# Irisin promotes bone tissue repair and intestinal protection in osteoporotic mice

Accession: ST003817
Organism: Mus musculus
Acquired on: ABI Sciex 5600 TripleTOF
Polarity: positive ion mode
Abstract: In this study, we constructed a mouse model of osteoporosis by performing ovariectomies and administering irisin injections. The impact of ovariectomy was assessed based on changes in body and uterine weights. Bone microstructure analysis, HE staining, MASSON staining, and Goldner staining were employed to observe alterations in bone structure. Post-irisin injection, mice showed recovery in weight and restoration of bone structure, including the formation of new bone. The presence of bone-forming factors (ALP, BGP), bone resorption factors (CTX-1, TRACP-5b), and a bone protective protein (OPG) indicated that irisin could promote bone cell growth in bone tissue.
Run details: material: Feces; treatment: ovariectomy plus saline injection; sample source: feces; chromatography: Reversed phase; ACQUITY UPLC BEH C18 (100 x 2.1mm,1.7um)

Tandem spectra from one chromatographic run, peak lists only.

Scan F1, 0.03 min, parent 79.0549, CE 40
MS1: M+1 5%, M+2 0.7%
m/z (Th)	Intensity
53.0394	22
56.9656	36
61.0115	28
62.0194	6
63.9986	100
68.9756	7
77.0134	4
77.0393	6
79.0550	65

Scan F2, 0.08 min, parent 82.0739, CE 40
m/z (Th)	Intensity
56.9655	100
71.0299	10
80.0583	18
82.0738	23

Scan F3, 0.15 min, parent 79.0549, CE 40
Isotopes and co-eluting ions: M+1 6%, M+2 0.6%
m/z (Th)	Intensity
51.0238	5
53.0394	20
56.9656	36
61.0115	28
62.0195	7
63.9986	100
67.5105	4
69.3175	4
76.5159	7
77.0394	6
79.0550	64

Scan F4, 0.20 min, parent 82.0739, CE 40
m/z (Th)	Intensity
55.0551	4
56.9656	100
71.0299	12
80.0583	18
82.0737	24

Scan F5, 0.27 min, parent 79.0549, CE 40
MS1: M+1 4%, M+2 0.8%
m/z (Th)	Intensity
51.0237	4
53.0394	20
56.9656	34
61.0115	28
62.0193	9
62.9907	4
63.9986	100
77.0393	5
79.0550	67

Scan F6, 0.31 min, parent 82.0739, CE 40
m/z (Th)	Intensity
56.9656	100
71.0299	10
80.0583	17
82.0737	24

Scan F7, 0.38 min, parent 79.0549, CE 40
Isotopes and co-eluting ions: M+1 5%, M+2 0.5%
m/z (Th)	Intensity
51.0237	5
53.0394	23
56.9656	40
61.0115	29
62.0193	8
63.9986	100
67.5106	6
76.5158	5
77.0393	5
79.0550	62

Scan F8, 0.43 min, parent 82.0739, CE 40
m/z (Th)	Intensity
56.9656	100
71.0299	10
80.0583	19
82.0737	23

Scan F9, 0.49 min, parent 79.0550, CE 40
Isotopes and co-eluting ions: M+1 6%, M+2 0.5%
m/z (Th)	Intensity
51.0237	4
53.0394	20
56.9656	41
61.0115	28
62.0193	8
63.9986	100
67.5106	6
76.5160	5
77.0393	6
79.0550	61

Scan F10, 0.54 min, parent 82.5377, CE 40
m/z (Th)	Intensity
55.0551	11
56.9656	7
62.0245	5
71.0299	100
80.0351	29
80.0583	14

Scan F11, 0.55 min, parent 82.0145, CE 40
m/z (Th)	Intensity
56.9656	20
62.0245	6
71.0299	100
79.0549	6
80.0351	26

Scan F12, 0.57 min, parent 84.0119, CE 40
m/z (Th)	Intensity
63.0235	5
72.0286	100
81.0337	28
84.0118	4

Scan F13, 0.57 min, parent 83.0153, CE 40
m/z (Th)	Intensity
62.0246	5
71.0299	100
72.0287	16
80.0351	24

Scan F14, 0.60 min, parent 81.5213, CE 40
m/z (Th)	Intensity
56.9655	16
62.0244	6
71.0299	100
79.0549	7

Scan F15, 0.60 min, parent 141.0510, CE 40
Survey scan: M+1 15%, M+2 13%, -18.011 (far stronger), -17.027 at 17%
m/z (Th)	Intensity
54.9864	6
55.9460	13
56.9430	90
58.0659	12
67.9729	7
72.9377	58
90.9481	30
113.9637	100
131.9745	46
132.0509	65

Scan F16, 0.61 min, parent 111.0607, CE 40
m/z (Th)	Intensity
68.9829	7
69.9836	37
70.9804	22
83.0151	17
84.0120	10
86.9932	15
87.9939	79
88.9907	43
100.0247	13
101.0254	60
102.0223	37
105.0036	18
106.0044	100
107.0014	59

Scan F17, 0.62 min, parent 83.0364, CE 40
m/z (Th)	Intensity
62.0246	5
71.0299	100
72.0286	15
80.0351	28
81.0336	4

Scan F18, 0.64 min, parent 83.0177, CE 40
m/z (Th)	Intensity
62.0246	6
71.0299	100
72.0286	17
80.0351	28
81.0335	4

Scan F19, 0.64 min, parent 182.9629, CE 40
m/z (Th)	Intensity
72.9378	4
86.9931	5
100.0250	7
105.0038	5
105.0339	37
113.9641	13
116.9887	13
132.0507	16
134.9989	81
135.9996	11
144.9833	15
150.0611	4
153.0092	29
160.0451	14
162.9942	100
163.9946	13
172.9782	12

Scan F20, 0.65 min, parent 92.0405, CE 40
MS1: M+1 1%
m/z (Th)	Intensity
64.0075	11
68.3796	39
68.3836	100
80.5326	55
81.0338	12
82.0149	12

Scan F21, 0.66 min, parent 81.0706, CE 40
m/z (Th)	Intensity
56.9656	100
79.0549	8
81.0704	10

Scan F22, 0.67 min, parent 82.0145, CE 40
m/z (Th)	Intensity
56.9656	7
62.0244	5
71.0299	100
80.0351	27
82.0144	5

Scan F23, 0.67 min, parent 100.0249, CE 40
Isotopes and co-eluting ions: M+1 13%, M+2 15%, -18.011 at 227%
m/z (Th)	Intensity
77.0095	15
80.0928	13
81.0704	35
82.0144	18
82.0737	25
83.0092	16
89.9232	18
100.0247	100

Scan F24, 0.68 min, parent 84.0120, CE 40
m/z (Th)	Intensity
63.0235	7
72.0287	100
81.0337	25

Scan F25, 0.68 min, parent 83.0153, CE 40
m/z (Th)	Intensity
62.0245	4
71.0299	100
72.0286	14
80.0351	30

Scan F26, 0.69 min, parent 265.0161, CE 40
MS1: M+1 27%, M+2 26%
m/z (Th)	Intensity
116.9887	4
134.9991	9
162.9938	14
190.9890	31
200.9731	16
218.9839	100
219.9844	9
241.9996	11

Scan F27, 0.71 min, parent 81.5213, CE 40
m/z (Th)	Intensity
56.9656	35
62.0243	4
71.0299	100

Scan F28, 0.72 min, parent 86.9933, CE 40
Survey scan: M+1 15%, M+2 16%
m/z (Th)	Intensity
56.9656	11
68.9828	37
68.9944	9
69.9835	2
76.0270	5
77.0088	2
82.0145	7
84.0814	2
85.0323	2
86.9932	100

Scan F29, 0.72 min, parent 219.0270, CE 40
m/z (Th)	Intensity
84.0814	11
84.9604	21
116.9889	10
134.9990	43
135.9997	7
144.9831	8
153.0091	13
162.9937	64
163.9946	8
172.9784	13
190.9889	100
191.9893	16
200.9731	45
201.9736	7

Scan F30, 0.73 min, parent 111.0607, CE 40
m/z (Th)	Intensity
68.9829	9
69.9835	38
70.9804	23
82.0145	4
83.0151	17
84.0120	10
86.9932	15
87.9939	72
88.9907	42
95.0610	30
100.0248	12
101.0257	63
102.0222	41
105.0039	20
106.0044	100
107.0014	56

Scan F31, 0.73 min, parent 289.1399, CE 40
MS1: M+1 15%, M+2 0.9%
m/z (Th)	Intensity
84.0815	2
109.0764	3
137.0709	10
138.0792	3
139.0866	7
149.0711	2
165.0663	5
170.1052	4
183.0763	3
184.0845	5
198.1001	6
199.1083	17
200.1157	3
211.1081	2
228.1102	3
229.1182	20
260.9622	4
289.1385	100

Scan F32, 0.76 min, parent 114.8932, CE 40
m/z (Th)	Intensity
70.0659	100
100.0248	14
114.8934	42

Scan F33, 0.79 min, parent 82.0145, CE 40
m/z (Th)	Intensity
56.9655	6
62.0245	5
71.0299	100
80.0351	31

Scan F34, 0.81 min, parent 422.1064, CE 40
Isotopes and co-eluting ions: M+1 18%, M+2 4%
m/z (Th)	Intensity
422.1058	100
422.1963	1

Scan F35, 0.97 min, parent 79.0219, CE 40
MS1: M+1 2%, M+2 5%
m/z (Th)	Intensity
61.0114	24
62.0193	7
63.9985	84
79.0217	100

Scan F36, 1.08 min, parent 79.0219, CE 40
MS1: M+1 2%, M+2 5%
m/z (Th)	Intensity
61.0114	24
62.0193	6
63.9985	83
79.0219	100

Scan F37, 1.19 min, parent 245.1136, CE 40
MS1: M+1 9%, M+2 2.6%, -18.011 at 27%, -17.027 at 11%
m/z (Th)	Intensity
70.0659	40
72.0814	11
84.0450	33
84.0815	30
113.0350	39
116.0709	37
121.0763	13
133.0759	13
137.0710	11
149.0710	17
161.0711	26
163.0867	23
179.0814	45
191.0819	15
197.0922	28
209.0925	24
227.1025	63
245.1125	100

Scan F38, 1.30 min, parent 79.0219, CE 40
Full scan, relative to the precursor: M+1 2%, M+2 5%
m/z (Th)	Intensity
61.0114	22
62.0193	6
63.9985	82
79.0219	100

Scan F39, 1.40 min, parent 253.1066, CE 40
m/z (Th)	Intensity
136.0620	100
137.0452	9
137.0660	79

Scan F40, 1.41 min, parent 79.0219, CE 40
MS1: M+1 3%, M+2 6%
m/z (Th)	Intensity
61.0114	22
62.0193	6
63.9985	80
79.0217	100

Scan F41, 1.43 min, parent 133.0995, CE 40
m/z (Th)	Intensity
86.0969	28
87.1002	100

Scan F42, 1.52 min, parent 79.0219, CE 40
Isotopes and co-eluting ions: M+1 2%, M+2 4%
m/z (Th)	Intensity
61.0114	24
62.0193	6
63.9985	83
79.0217	100

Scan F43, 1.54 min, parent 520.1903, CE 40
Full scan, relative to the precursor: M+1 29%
m/z (Th)	Intensity
137.0458	5
152.0569	100

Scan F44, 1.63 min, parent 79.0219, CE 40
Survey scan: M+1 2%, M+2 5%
m/z (Th)	Intensity
61.0114	24
62.0193	6
63.9985	82
79.0219	100

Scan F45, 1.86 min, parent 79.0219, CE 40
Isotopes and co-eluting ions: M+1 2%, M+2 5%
m/z (Th)	Intensity
61.0114	23
62.0193	5
63.9985	81
79.0217	100

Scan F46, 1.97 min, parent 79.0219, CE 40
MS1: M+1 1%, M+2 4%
m/z (Th)	Intensity
61.0114	23
62.0193	6
63.9985	84
79.0219	100

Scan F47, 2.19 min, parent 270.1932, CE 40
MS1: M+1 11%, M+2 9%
m/z (Th)	Intensity
60.0565	3
70.0658	28
72.0815	4
84.0814	12
85.0402	3
86.0971	13
98.0604	28
110.0605	4
113.1076	5
114.0664	3
116.0712	3
138.1283	5
141.1022	7
166.1231	5
183.1491	36
211.1444	67
253.1666	8
270.1918	100

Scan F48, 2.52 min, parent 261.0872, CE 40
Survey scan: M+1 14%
m/z (Th)	Intensity
60.0451	18
86.0971	71
98.0604	22
102.0553	11
116.0499	41
120.0810	13
132.1021	26
142.0656	11
144.0449	42
145.0760	15
146.0603	14
170.0600	47
172.0393	76
188.0706	66
190.0500	19
201.0655	32
243.0759	16
261.0842	100

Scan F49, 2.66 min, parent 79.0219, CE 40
m/z (Th)	Intensity
61.0114	23
62.0193	6
63.9985	79
79.0219	100

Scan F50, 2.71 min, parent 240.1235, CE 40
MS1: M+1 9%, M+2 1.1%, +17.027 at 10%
m/z (Th)	Intensity
55.0551	3
67.0550	3
69.0707	7
70.0660	10
73.0292	3
81.0706	5
84.0815	7
86.0971	2
95.0862	4
126.0551	38
138.0552	12
152.0712	9
168.1130	4
194.1178	54
195.1198	2
222.1105	3
222.1855	7
240.1221	100

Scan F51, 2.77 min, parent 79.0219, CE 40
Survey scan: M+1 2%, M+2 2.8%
m/z (Th)	Intensity
61.0114	24
62.0193	6
63.9986	79
79.0218	100

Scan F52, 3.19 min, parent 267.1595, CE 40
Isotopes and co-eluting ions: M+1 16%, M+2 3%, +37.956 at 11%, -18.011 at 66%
m/z (Th)	Intensity
69.0707	33
81.0706	46
95.0860	46
105.0702	80
107.0859	49
119.0858	84
121.1012	30
131.0857	42
145.1016	100
159.1171	54
161.1325	44
163.1119	77
187.1481	49
203.1436	44
205.1587	53
231.1383	32
249.1486	52
267.1573	61

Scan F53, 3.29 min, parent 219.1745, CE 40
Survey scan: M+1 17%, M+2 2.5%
m/z (Th)	Intensity
69.0706	3
79.0550	3
81.0705	4
91.0549	3
93.0703	3
105.0702	5
107.0861	3
119.0857	6
121.1013	6
131.0856	3
133.1016	6
145.1016	3
159.1172	4
161.1326	4
173.1326	4
203.1436	29
205.1589	5
219.1734	100

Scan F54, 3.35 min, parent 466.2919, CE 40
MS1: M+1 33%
m/z (Th)	Intensity
55.0551	9
67.0551	7
69.0706	5
70.0658	6
79.0549	5
81.0705	7
83.0611	12
83.0863	6
84.0813	6
93.0452	6
93.0704	4
95.0609	13
95.0860	5
110.0718	92
125.0963	6
156.0769	28
420.2856	13
466.2901	100

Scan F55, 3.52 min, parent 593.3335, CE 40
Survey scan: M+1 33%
m/z (Th)	Intensity
136.0758	12
164.0706	15
166.0862	6
180.1015	7
211.1229	16
212.1303	10
225.1384	12
269.1284	5
270.1364	8
271.1437	12
283.1437	7
285.1602	43
343.1638	58
344.1722	100
345.1774	17
468.2487	15
469.2549	9
593.3306	66

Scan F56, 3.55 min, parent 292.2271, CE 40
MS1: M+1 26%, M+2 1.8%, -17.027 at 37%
m/z (Th)	Intensity
67.0550	6
69.0705	5
71.0863	5
79.0549	6
81.0341	5
81.0706	8
91.0547	5
93.0704	5
95.0496	5
95.0861	5
105.0704	5
123.0806	4
151.1121	5
176.1431	10
204.1388	34
222.1491	13
275.1997	6
292.2263	100

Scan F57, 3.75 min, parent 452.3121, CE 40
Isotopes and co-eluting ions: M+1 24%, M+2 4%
m/z (Th)	Intensity
83.0610	11
93.0452	7
95.0609	12
110.0718	100
112.0870	5
156.0770	23
406.3077	12
452.3100	90

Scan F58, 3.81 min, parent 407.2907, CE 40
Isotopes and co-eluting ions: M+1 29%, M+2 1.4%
m/z (Th)	Intensity
81.0727	2
93.0727	2
95.0884	2
96.0471	2
105.0727	2
107.0884	1
149.1105	4
150.1180	7
159.1200	2
163.1264	2
177.1422	4
205.1706	1
291.2073	1
353.2477	4
371.2646	6
389.2792	19
390.2838	2
407.2893	100

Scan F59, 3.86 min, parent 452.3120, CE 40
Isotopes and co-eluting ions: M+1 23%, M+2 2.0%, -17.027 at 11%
m/z (Th)	Intensity
55.0551	5
57.0707	9
83.0610	10
83.0863	5
93.0453	6
95.0609	12
110.0715	99
112.0870	5
156.0770	24
406.3079	14
452.3100	100

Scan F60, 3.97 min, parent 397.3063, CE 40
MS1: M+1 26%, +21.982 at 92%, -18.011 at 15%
m/z (Th)	Intensity
58.0659	15
67.0550	21
69.0706	19
70.0657	100
72.0815	50
79.0549	17
81.0704	28
88.0763	16
91.0548	17
93.0702	23
95.0862	23
105.0702	20
107.0861	16
119.0857	13
133.1015	13
361.2852	57
379.2967	51
397.3052	98

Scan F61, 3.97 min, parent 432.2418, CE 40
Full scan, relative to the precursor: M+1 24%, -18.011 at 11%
m/z (Th)	Intensity
55.0551	24
67.0550	31
69.0705	41
71.0863	28
79.0548	19
81.0705	29
93.0704	26
95.0860	24
100.0219	56
109.1016	20
139.1119	23
146.0270	79
242.1207	18
276.1265	24
293.2109	90
300.1274	36
414.2314	100
432.2401	77

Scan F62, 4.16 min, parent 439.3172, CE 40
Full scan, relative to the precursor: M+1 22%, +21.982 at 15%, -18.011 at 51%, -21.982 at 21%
m/z (Th)	Intensity
67.0551	35
72.0815	37
79.0550	26
81.0705	48
91.0549	32
93.0703	36
95.0860	37
105.0702	31
107.0862	26
114.0917	60
115.0869	24
119.0857	33
131.0856	34
131.1181	34
150.0916	24
157.0993	24
403.2965	70
421.3059	100

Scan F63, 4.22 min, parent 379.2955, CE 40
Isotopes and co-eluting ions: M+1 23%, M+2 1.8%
m/z (Th)	Intensity
55.0551	8
67.0550	32
69.0706	10
72.0815	67
79.0549	8
81.0704	27
91.0548	8
93.0702	9
95.0862	13
109.1014	8
119.0857	7
147.0807	13
163.0752	9
175.0755	8
245.1901	9
344.2575	24
361.2850	100
379.2940	85

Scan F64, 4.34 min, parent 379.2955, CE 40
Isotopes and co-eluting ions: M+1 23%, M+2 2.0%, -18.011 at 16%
m/z (Th)	Intensity
55.0557	7
67.0551	28
69.0708	10
72.0816	52
81.0705	27
91.0549	7
95.0860	9
105.0704	7
109.1017	7
129.0702	8
147.0808	16
163.0753	9
175.0759	8
245.1908	8
273.1844	7
344.2574	22
361.2853	100
379.2941	55

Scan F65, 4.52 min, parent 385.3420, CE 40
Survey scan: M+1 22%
m/z (Th)	Intensity
55.0551	11
67.0550	12
69.0708	9
70.0658	6
72.0815	76
79.0550	6
81.0704	13
83.0863	5
93.0702	10
95.0862	14
98.0603	6
107.0860	6
109.1014	6
121.1017	6
135.1169	4
350.3053	44
367.3321	100
385.3406	55

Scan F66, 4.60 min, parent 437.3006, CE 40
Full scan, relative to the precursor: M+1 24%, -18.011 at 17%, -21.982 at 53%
m/z (Th)	Intensity
55.0550	26
67.0550	17
69.0706	14
81.0704	24
83.0862	13
84.0814	43
93.0702	15
95.0861	14
97.1017	26
105.0701	14
107.0859	17
119.0860	15
204.1749	86
267.2067	57
276.1963	35
339.2280	20
419.2882	37
437.2952	100

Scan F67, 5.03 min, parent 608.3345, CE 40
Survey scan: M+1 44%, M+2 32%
m/z (Th)	Intensity
118.0652	6
119.0730	5
154.0418	100
200.0470	67

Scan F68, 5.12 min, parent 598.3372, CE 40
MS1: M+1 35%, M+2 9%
m/z (Th)	Intensity
162.0551	100
190.0499	16
208.0610	48

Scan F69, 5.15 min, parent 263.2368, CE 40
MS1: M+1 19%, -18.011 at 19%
m/z (Th)	Intensity
55.0551	13
67.0551	52
69.0706	14
79.0549	17
81.0704	76
91.0549	14
93.0703	25
95.0860	71
107.0861	16
109.1015	33
119.0857	12
121.1013	22
123.1172	15
133.1016	15
135.1170	16
149.1323	16
245.2266	35
263.2362	100

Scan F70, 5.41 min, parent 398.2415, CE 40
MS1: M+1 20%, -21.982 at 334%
m/z (Th)	Intensity
67.0549	1
81.0705	1
86.0969	1
93.0704	1
95.0861	1
105.0703	1
184.0737	1
313.1729	1
337.2033	1
398.2411	100

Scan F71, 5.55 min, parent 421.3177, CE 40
m/z (Th)	Intensity
57.0690	6
57.0724	8
67.0569	5
72.0835	5
81.0728	5
114.0944	13
131.1206	5
209.1286	7
231.1502	6
273.1854	4
275.1762	5
292.1999	4
293.1851	5
302.1878	9
376.2582	100
377.2625	6
403.2967	39

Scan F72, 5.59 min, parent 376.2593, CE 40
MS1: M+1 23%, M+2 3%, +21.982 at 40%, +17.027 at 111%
m/z (Th)	Intensity
57.0708	34
125.0711	4
126.0551	3
208.1445	2
209.1284	11
218.1287	4
219.1126	2
275.1744	7
292.2020	10
293.1849	8
302.1853	16
358.2863	2
376.2581	100

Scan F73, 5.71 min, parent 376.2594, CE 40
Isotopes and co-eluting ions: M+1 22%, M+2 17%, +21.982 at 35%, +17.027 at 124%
m/z (Th)	Intensity
57.0708	35
81.0704	2
125.0711	5
126.0550	3
208.1442	2
209.1284	11
218.1288	4
219.1125	2
275.1745	6
292.2020	9
293.1848	8
302.1853	16
340.2706	2
358.2851	2
376.2581	100

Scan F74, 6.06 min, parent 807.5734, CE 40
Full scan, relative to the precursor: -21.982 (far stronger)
m/z (Th)	Intensity
86.0970	14
125.0001	8
184.0736	34
415.2816	100
416.2833	7
433.2876	4
